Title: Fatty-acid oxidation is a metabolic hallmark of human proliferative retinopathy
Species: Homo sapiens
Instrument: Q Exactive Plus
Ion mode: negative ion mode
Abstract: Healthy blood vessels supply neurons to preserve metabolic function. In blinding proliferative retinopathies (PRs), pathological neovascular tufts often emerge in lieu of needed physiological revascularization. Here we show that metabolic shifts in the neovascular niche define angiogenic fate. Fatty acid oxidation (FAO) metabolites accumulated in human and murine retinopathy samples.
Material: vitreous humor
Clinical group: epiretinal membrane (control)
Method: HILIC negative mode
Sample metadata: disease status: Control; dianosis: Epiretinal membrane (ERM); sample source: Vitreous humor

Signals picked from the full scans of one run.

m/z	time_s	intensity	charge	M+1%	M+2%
125.001	240	2.1e5	-	-	-
384.719	240	4.4e5	-	-	-
330.754	240	3.4e5	-	-	-
138.875	240	3.3e5	-	-	-
117.056	240	3.2e5	-	-	-
560.593	240	2.6e5	-	-	-
149.983	240	2.3e5	-	-	-
208.845	240	1.8e6	-	-	-
272.795	240	9.1e5	-	-	-
270.976	240	4.5e5	-	-	-
185.994	240	2.5e5	-	-	-
212.086	240	2.2e5	-	-	-
85.362	240	2.0e5	-	-	-
235.028	241	1.6e6	1	6	-
145.034	241	2.5e5	-	-	-
666.980	241	2.4e5	-	-	-
99.009	241	2.0e5	-	-	-
309.082	241	1.9e5	-	-	-
143.035	241	5.1e5	-	-	-
195.033	241	2.1e5	-	-	-
212.840	241	1.2e6	-	-	-
82.030	241	1.2e6	-	-	-
227.968	241	6.3e5	-	-	-
388.713	241	2.4e5	-	-	-
274.792	241	1.9e5	-	-	-
129.019	241	1.2e6	-	-	-
83.657	241	1.5e5	-	-	-
318.962	242	6.3e5	1	12	-
240.984	242	5.2e5	-	-	-
214.836	242	3.1e5	-	-	-
111.009	242	2.4e5	-	-	-
340.923	242	1.7e5	-	-	-
329.094	242	1.7e5	-	-	-
264.942	242	1.6e5	-	-	-
286.935	242	8.8e5	-	-	-
187.073	242	6.6e5	-	-	-
415.074	242	4.0e5	-	-	-
83.014	242	3.0e5	-	-	-
236.572	242	2.3e5	-	-	-
206.935	242	2.0e5	-	-	-
100.040	242	2.0e5	-	-	-
337.097	242	1.8e5	-	-	-
358.957	242	1.6e5	-	-	-
244.979	242	1.6e5	-	-	-
403.020	242	1.6e5	-	-	-
161.046	242	1.5e5	-	-	-
341.001	242	1.2e6	-	-	-
376.967	242	1.2e6	1	14	-
305.945	242	7.4e5	1	12	-
306.943	242	4.9e5	-	-	-
147.030	242	2.9e5	-	-	-
130.981	242	2.7e5	-	-	-
421.030	242	2.2e5	-	-	-
322.957	242	2.2e5	-	-	-
163.007	242	2.1e5	-	-	-
174.017	242	2.1e5	-	-	-
213.074	242	1.8e5	-	-	-
390.965	242	1.5e5	-	-	-
310.902	242	9.8e5	1	18	-
128.892	242	9.2e5	-	-	-
378.929	242	2.2e5	-	-	-
203.068	242	1.7e5	-	-	-
99.227	243	2.5e5	-	-	-
87.210	243	2.5e5	-	-	-
90.896	243	2.3e5	-	-	-
263.846	243	2.1e5	-	-	-
429.090	243	1.8e5	-	-	-
97.094	243	1.7e5	-	-	-
293.891	243	1.7e5	-	-	-
342.997	243	1.5e5	-	-	-
365.913	243	4.9e5	-	-	-
366.910	243	3.3e5	-	-	-
342.002	243	1.7e5	-	-	-
292.892	243	8.6e5	-	-	-
130.889	243	8.4e5	-	-	-
156.878	243	2.4e5	-	-	-
149.991	243	2.1e5	-	-	-
145.062	243	2.1e5	-	-	-
400.934	243	1.9e5	-	-	-
418.978	243	1.9e5	-	-	-
141.011	243	1.9e5	-	-	-
294.889	243	1.5e5	-	-	-
133.051	243	4.4e5	-	-	-
370.869	243	2.7e5	-	-	-
207.884	243	2.5e5	-	-	-
258.890	243	2.3e5	-	-	-
312.899	243	1.6e5	-	-	-
359.942	244	1.9e5	-	-	-
90.993	244	2.8e5	-	-	-
154.948	244	1.9e6	-	-	-
142.973	244	1.6e6	-	-	-
203.890	244	3.5e5	-	-	-
253.935	244	2.7e5	-	-	-
331.961	244	1.9e5	-	-	-
197.973	244	5.0e5	-	-	-
300.040	244	2.1e5	-	-	-
149.046	245	4.5e5	-	-	-
108.920	245	2.3e5	-	-	-
199.970	245	1.5e5	-	-	-
123.949	245	4.8e5	-	-	-
202.929	245	4.3e5	-	-	-
308.935	245	2.4e5	-	-	-
106.923	245	2.3e5	-	-	-
140.976	245	1.9e6	-	-	-
142.973	245	1.6e6	-	-	-
87.973	245	1.2e6	-	-	-
72.943	245	1.1e6	-	-	-
70.946	245	1.1e6	-	-	-
195.976	245	1.0e6	-	-	-
200.932	245	9.1e5	-	-	-
193.979	245	8.5e5	-	-	-
198.935	245	7.6e5	-	-	-
144.970	245	6.3e5	-	-	-
130.902	245	3.8e5	-	-	-
74.940	245	2.5e5	-	-	-
468.242	245	2.1e5	-	-	-
250.976	245	2.0e5	-	-	-
251.938	245	1.8e5	-	-	-
303.980	245	1.7e5	-	-	-
89.970	246	7.5e5	-	-	-
205.887	246	4.2e5	-	-	-
248.979	246	2.3e5	-	-	-
330.962	246	1.7e5	-	-	-
356.983	246	1.5e5	-	-	-
128.905	246	4.3e5	-	-	-
125.946	246	5.2e5	-	-	-
361.938	246	2.5e5	-	-	-
301.983	246	2.3e5	-	-	-
103.040	246	9.5e5	-	-	-
292.946	246	3.8e5	-	-	-
270.898	246	3.1e5	-	-	-
256.893	246	1.7e5	-	-	-
186.974	247	1.5e6	-	-	-
217.083	247	6.9e5	1	12	-
246.940	247	4.2e5	-	-	-
312.909	247	4.2e5	1	27	-
306.938	247	2.8e5	-	-	-
74.025	247	2.5e5	-	-	-
311.894	247	2.0e5	-	-	-
260.887	247	1.9e5	-	-	-
246.982	247	1.8e5	-	-	-
147.928	247	1.6e5	-	-	-
173.958	247	8.5e5	1	16	-
310.912	247	3.6e5	-	-	-
152.996	247	2.7e5	-	-	-
364.889	247	2.5e5	-	-	-
155.947	247	2.4e5	-	-	-
141.023	247	1.7e5	-	-	-
255.932	247	1.6e5	-	-	-
471.260	247	1.6e5	-	-	-
250.945	247	1.3e6	-	-	-
190.924	247	9.4e5	-	-	-
268.901	247	7.1e5	-	-	-
258.921	247	4.3e5	-	-	-
168.963	247	2.4e5	-	-	-
156.944	247	2.3e5	-	-	-
313.891	247	1.9e5	-	-	-
276.932	247	1.9e5	-	-	-
288.909	248	1.4e6	-	-	-
142.973	248	1.3e6	-	-	-
214.969	248	9.5e5	-	-	-
101.024	248	8.4e5	-	-	-
233.924	248	7.1e5	-	-	-
252.942	248	6.1e5	-	-	-
234.922	248	4.8e5	-	-	-
287.912	248	4.4e5	-	-	-
328.923	248	2.3e5	-	-	-
146.867	248	2.3e5	-	-	-
187.973	248	2.0e5	-	-	-
418.226	248	1.9e5	-	-	-
289.909	248	1.8e5	-	-	-
127.001	248	8.9e5	-	-	-
192.921	248	3.6e5	-	-	-
251.945	248	1.7e5	-	-	-
144.870	248	2.3e5	-	-	-
314.906	248	1.7e5	-	-	-
290.906	248	1.5e5	-	-	-
174.955	248	6.4e5	-	-	-
253.021	248	2.0e5	-	-	-
208.924	248	1.6e5	-	-	-
212.936	249	1.7e5	-	-	-
444.242	249	5.6e5	1	28	-
327.015	249	3.9e5	-	-	-
330.919	249	3.6e5	-	-	-
267.110	249	3.3e5	-	-	-
94.928	249	3.1e5	-	-	-
141.011	249	2.5e5	-	-	-
131.890	249	1.8e5	-	-	-
116.072	249	2.3e5	-	-	-
212.064	249	2.2e5	-	-	-
472.255	250	2.2e5	-	-	-
487.284	250	1.9e6	-	-	-
119.035	250	1.6e6	-	-	-
101.024	250	1.6e6	-	-	-
128.892	250	1.2e6	1	15	99
341.031	250	3.0e5	-	-	-
198.955	250	2.5e5	-	-	-
329.094	250	1.6e5	-	-	-
325.019	250	1.0e6	-	-	-
211.931	250	9.8e5	-	-	-
248.040	250	8.6e5	-	-	-
446.239	250	2.1e5	-	-	-
88.040	250	1.6e5	-	-	-
470.257	251	6.6e5	-	-	-
489.281	251	6.0e5	1	32	-
132.887	251	5.0e5	-	-	-
92.931	251	3.8e5	-	-	-
94.928	251	2.9e5	-	-	-
216.099	251	2.6e5	-	-	-
250.982	251	1.8e5	-	-	-
141.011	251	4.1e5	-	-	-
132.996	251	1.8e5	-	-	-
251.035	251	3.7e5	-	-	-
250.037	251	3.4e5	-	-	-
214.079	251	1.9e5	-	-	-
504.630	251	1.7e5	-	-	-
216.036	251	1.6e5	-	-	-
222.950	252	1.0e6	-	-	-
212.929	252	6.5e5	-	-	-
209.067	252	5.5e5	-	-	-
176.057	252	2.3e5	-	-	-
132.996	252	2.1e5	-	-	-
130.996	252	1.9e5	-	-	-
317.094	252	1.6e5	-	-	-
71.014	252	7.7e5	-	-	-
224.948	252	4.4e5	-	-	-
259.041	252	2.1e5	-	-	-
300.928	252	2.0e5	-	-	-
251.042	252	2.0e5	-	-	-
264.057	252	1.5e5	-	-	-
119.035	252	1.9e6	1	6	-
217.030	252	7.6e5	-	-	-
173.057	252	7.5e5	-	-	-
141.011	252	5.6e5	-	-	-
513.299	252	4.3e5	-	-	-
345.089	252	3.1e5	-	-	-
128.999	252	2.9e5	-	-	-
386.716	252	2.4e5	-	-	-
446.672	252	1.6e5	-	-	-
179.056	252	1.1e6	-	-	-
130.957	252	3.5e5	-	-	-
212.084	252	3.4e5	-	-	-
212.085	252	2.5e5	-	-	-
201.802	252	2.0e5	-	-	-
229.030	252	1.9e5	-	-	-
486.252	252	1.7e5	-	-	-
91.055	252	1.6e5	-	-	-
100.497	253	2.4e5	-	-	-
259.816	253	2.4e5	-	-	-
214.082	253	2.2e5	-	-	-
213.075	253	2.1e5	-	-	-
501.300	253	2.1e5	-	-	-
530.326	253	2.0e5	-	-	-
132.954	253	1.9e5	-	-	-
224.989	253	1.7e5	-	-	-
502.633	253	1.6e5	-	-	-
423.092	253	1.6e5	-	-	-
515.297	253	1.5e5	-	-	-
162.839	253	1.8e6	-	-	-
173.009	253	1.4e6	1	9	-
145.014	253	8.9e5	-	-	-
83.014	253	3.7e5	-	-	-
419.210	253	2.6e5	-	-	-
529.294	253	2.2e5	-	-	-
277.052	253	1.8e5	-	-	-
158.847	253	1.6e5	-	-	-
71.014	253	1.3e6	-	-	-
115.040	253	5.5e5	-	-	-
96.970	253	4.6e5	-	-	-
132.868	253	2.4e5	-	-	-
169.834	253	2.1e5	-	-	-
388.132	253	2.0e5	-	-	-
174.041	253	1.9e5	-	-	-
161.046	253	1.8e5	-	-	-
290.849	253	1.7e5	-	-	-
242.176	253	1.6e5	-	-	-
276.049	253	1.5e5	-	-	-
197.808	253	1.7e6	-	-	-
195.811	253	1.3e6	-	-	-
99.009	253	1.2e6	-	-	-
136.892	253	1.0e6	-	-	-
199.805	253	8.0e5	-	-	-
164.836	253	6.5e5	-	-	-
147.030	253	4.4e5	-	-	-
135.895	253	4.0e5	-	-	-
207.051	253	3.1e5	-	-	-
193.072	253	2.6e5	-	-	-
73.029	253	2.3e5	-	-	-
170.833	253	2.2e5	-	-	-
167.837	253	2.2e5	-	-	-
193.024	253	1.8e5	-	-	-
111.009	253	1.7e5	-	-	-
153.869	253	1.6e5	-	-	-
74.962	253	1.5e5	-	-	-
85.029	254	1.6e6	-	-	-
141.011	254	1.3e6	-	-	-
274.052	254	3.9e5	-	-	-
163.061	254	3.4e5	-	-	-
314.893	254	3.1e5	-	-	-
98.967	254	2.1e5	-	-	-
258.931	254	2.0e5	-	-	-
104.954	254	2.0e5	-	-	-
176.928	254	1.9e5	-	-	-
131.024	254	1.9e5	-	-	-
294.843	254	1.6e5	-	-	-
132.900	254	1.6e5	-	-	-
174.931	254	2.8e5	-	-	-
292.846	254	2.6e5	-	-	-
130.087	254	2.4e5	-	-	-
316.890	254	2.3e5	-	-	-
234.887	254	2.2e5	-	-	-
102.957	254	5.1e5	-	-	-
286.912	254	1.8e6	-	-	-
94.981	254	1.3e6	-	-	-
198.976	254	1.0e6	-	-	-
339.034	254	7.1e5	-	-	-
173.958	254	6.5e5	-	-	-
174.955	254	5.4e5	-	-	-
246.940	254	4.4e5	-	-	-
338.938	254	3.7e5	-	-	-
200.973	254	2.8e5	-	-	-
340.935	254	2.8e5	-	-	-
156.965	254	2.0e5	-	-	-
192.959	254	1.9e5	-	-	-
246.008	254	1.8e5	-	-	-
154.947	255	1.2e6	-	-	-
280.979	255	9.9e5	1	6	35
285.047	255	7.5e5	-	-	-
76.970	255	4.9e5	-	-	-
188.970	255	2.6e5	-	-	-
196.994	255	2.5e5	-	-	-
420.941	255	1.6e5	-	-	-
253.021	255	6.8e5	-	-	-
301.096	255	5.9e5	-	-	-
168.963	255	4.4e5	-	-	-
187.973	255	4.0e5	-	-	-
256.934	255	3.7e5	-	-	-
315.112	255	3.1e5	-	-	-
362.982	255	6.6e5	1	15	40
112.986	255	2.6e5	-	-	-
514.302	255	2.5e5	-	-	-
130.944	255	1.7e5	-	-	-
541.338	256	3.0e5	1	46	-
555.355	256	1.5e5	-	-	-
113.022	256	1.3e6	-	-	-
145.098	256	1.2e6	-	-	-
488.287	256	5.0e5	-	-	-
515.323	256	1.7e5	-	-	-
501.299	256	5.9e5	1	25	38
444.985	256	2.7e5	-	-	-
320.972	256	2.5e5	-	-	-
325.213	256	2.1e5	-	-	-
474.252	256	1.5e5	-	-	-
477.282	256	1.5e5	-	-	-
94.981	256	1.2e6	-	-	-
461.268	256	1.1e6	1	21	44
503.279	256	6.9e5	1	23	38
517.294	256	5.7e5	1	32	37
475.284	256	4.7e5	-	-	-
141.008	256	4.3e5	-	-	-
529.294	256	2.5e5	-	-	-
309.218	256	2.4e5	-	-	-
275.072	256	2.4e5	-	-	-
141.029	256	2.1e5	-	-	-
489.263	256	1.9e5	-	-	-
165.979	256	1.6e5	-	-	-
141.070	257	2.3e5	-	-	-
418.226	257	2.3e5	-	-	-
671.336	257	1.8e5	-	-	-
727.364	257	1.8e5	-	-	-
402.975	257	1.7e5	-	-	-
346.020	257	1.5e5	-	-	-
484.273	257	1.5e5	-	-	-
140.965	257	2.1e5	-	-	-
321.197	257	1.7e5	-	-	-
141.003	257	1.7e5	-	-	-
306.027	257	7.5e5	-	-	-
373.011	257	5.1e5	-	-	-
513.329	257	1.9e5	-	-	-
235.065	257	1.7e5	-	-	-
601.342	257	1.6e5	-	-	-
637.357	257	1.6e5	-	-	-
460.237	257	1.5e5	-	-	-
469.030	257	1.3e6	1	17	-
171.028	257	8.8e5	-	-	-
291.008	257	8.8e5	1	7	-
209.005	257	7.8e5	-	-	-
197.076	257	2.9e5	-	-	-
509.022	257	2.3e5	-	-	-
424.260	257	2.0e5	-	-	-
515.299	257	2.0e5	-	-	-
203.057	257	1.9e5	-	-	-
225.024	257	1.7e5	-	-	-
157.124	258	3.8e5	-	-	-
137.036	258	2.1e5	-	-	-
551.032	258	4.8e5	-	-	-
192.070	259	7.0e5	-	-	-
149.046	259	6.9e5	-	-	-
277.028	259	3.6e5	-	-	-
455.014	259	2.1e5	-	-	-
